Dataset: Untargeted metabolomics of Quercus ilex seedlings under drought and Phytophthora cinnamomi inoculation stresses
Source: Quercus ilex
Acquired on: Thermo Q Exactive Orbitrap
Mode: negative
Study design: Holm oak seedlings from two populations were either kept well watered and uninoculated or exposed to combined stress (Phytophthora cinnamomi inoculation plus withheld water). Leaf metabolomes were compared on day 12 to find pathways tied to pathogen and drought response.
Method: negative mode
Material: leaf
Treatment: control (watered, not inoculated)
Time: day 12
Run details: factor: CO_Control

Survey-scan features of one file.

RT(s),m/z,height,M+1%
402,543.1716,1.7e6,33
402,487.1609,7.1e6,25
402,579.2077,5.3e6,31
402,531.2231,3.4e6,33
402,601.2131,2.9e6,27
402,511.1448,1.3e6,27
402,647.1955,1.1e6,41
402,645.2160,1.1e6,36
402,601.1537,2.4e6,32
402,551.2705,1.7e6,25
402,403.0279,1.6e6,22
402,347.1707,1.5e6,18
402,289.0353,1.2e6,-
402,639.1352,9.6e5,-
402,405.2127,8.8e5,25
402,657.2378,8.7e5,26
402,539.2332,8.3e5,-
403,589.2498,3.2e6,31
403,245.1392,9.2e5,-
403,445.1495,8.5e5,26
403,565.2497,1.6e6,28
404,155.1076,8.2e6,10
404,393.1764,3.8e6,20
404,221.0793,3.7e6,12
404,627.1352,3.5e6,33
404,565.1528,1.5e6,27
404,213.1131,1.1e6,-
404,577.2498,8.9e5,27
404,461.1639,3.0e6,20
404,263.1286,1.3e6,19
404,297.0741,9.3e5,-
404,243.1235,5.2e6,12
404,421.2078,1.3e6,20
404,547.2391,4.2e6,26
404,573.2338,2.4e6,36
404,535.2025,1.4e6,30
404,569.2224,1.3e6,29
404,357.1340,8.9e5,23
404,157.0868,7.9e5,-
405,113.9887,7.4e6,-
